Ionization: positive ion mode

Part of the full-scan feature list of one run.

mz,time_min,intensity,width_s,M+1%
1334.412,0.79,4.3e1,4,-
1191.475,0.79,4.1e1,2,-
1041.533,0.79,4.0e1,3,-
131.058,0.83,3.7e1,4,-
109.031,0.84,1.8e1,3,-
158.920,0.85,1.0e1,4,-
120.071,0.85,4.0e1,4,-
130.970,0.86,1.0e1,5,-
114.975,0.87,1.2e1,2,-
563.229,0.88,4.7e1,2,-
127.040,0.88,4.3e1,4,-
249.040,0.90,3.8e1,3,-
117.075,0.92,4.3e1,2,-
193.075,0.92,3.5e1,2,-
271.082,0.94,4.6e1,2,-
241.074,0.94,1.4e1,2,-
448.177,0.95,4.3e1,4,-
115.043,0.95,4.2e1,4,-
515.132,0.95,3.9e1,4,-
414.048,0.95,3.6e1,3,-
485.119,0.95,3.2e1,3,-
109.029,0.95,3.2e1,3,-
942.314,0.95,2.0e1,2,-
143.040,0.95,1.8e1,3,-
720.076,0.96,3.1e1,4,-
106.052,0.96,1.4e1,6,-
146.095,0.96,3.8e1,2,-
136.062,0.96,3.5e1,3,-
175.119,0.96,1.8e1,7,-
138.052,0.97,1.8e1,8,-
495.015,0.98,3.8e1,3,-
517.010,0.99,4.8e1,4,-
433.026,0.99,2.0e1,6,-
210.943,0.99,1.5e1,5,-
102.055,0.99,1.2e1,6,-
219.028,1.00,1.4e1,6,-
104.070,1.00,1.0e1,5,-
102.094,1.01,1.9e1,6,-
306.016,1.03,1.7e1,4,-
189.039,1.05,2.0e1,4,-
241.933,1.05,6.1e0,3,-
230.999,1.06,1.6e1,4,-
113.968,1.06,1.6e1,5,-
143.041,1.06,1.2e1,5,-
157.013,1.07,3.6e1,11,-
396.039,1.07,3.3e1,4,-
205.956,1.07,2.4e1,7,-
129.019,1.07,1.7e1,6,-
320.990,1.07,6.1e0,5,-
293.015,1.08,1.5e1,5,-
324.982,1.09,1.8e1,2,-
139.042,1.09,9.5e0,5,-
405.987,1.09,7.1e0,4,-
185.014,1.10,2.7e1,4,-
322.973,1.11,4.5e1,3,-
277.033,1.11,4.3e1,8,-
334.976,1.11,2.1e1,6,-
229.982,1.12,2.5e1,6,-
177.954,1.12,1.5e1,6,-
148.061,1.12,2.9e1,10,-
334.971,1.12,2.6e1,5,-
394.993,1.12,9.1e0,6,-
247.045,1.13,3.8e1,6,-
115.041,1.13,1.6e1,9,-
189.046,1.14,2.1e1,4,-
143.959,1.14,1.4e1,8,-
143.038,1.14,1.3e1,5,-
363.004,1.15,3.0e1,6,-
115.037,1.16,1.5e1,7,-
113.966,1.17,3.1e1,6,-
130.966,1.17,1.1e1,4,-
365.116,1.18,2.0e1,2,-
152.056,1.18,9.1e0,3,-
102.095,1.19,1.7e1,6,-
114.975,1.19,1.0e1,3,-
145.056,1.19,5.1e0,2,-
514.136,1.21,1.2e1,4,-
202.956,1.21,9.6e0,4,-
277.103,1.23,3.7e1,5,-
205.952,1.23,6.1e0,3,-
135.954,1.23,5.1e0,3,-
393.980,1.25,6.6e0,4,-
171.021,1.25,5.1e0,5,-
152.060,1.26,4.3e1,3,-
102.092,1.26,1.4e1,5,-
460.211,1.28,1.4e1,3,-
193.934,1.28,6.1e0,4,-
169.995,1.29,1.7e1,4,-
405.971,1.29,1.0e1,4,-
110.009,1.29,6.1e0,3,-
101.024,1.29,2.0e1,3,-
173.984,1.29,7.1e0,5,-
357.932,1.29,6.1e0,5,-
136.061,1.30,3.3e1,4,-
189.042,1.30,2.3e1,10,-
104.111,1.30,2.2e1,11,-
130.091,1.30,1.5e1,3,-
116.072,1.30,1.3e1,5,-
143.958,1.30,1.1e1,8,-
115.042,1.31,1.7e1,4,-
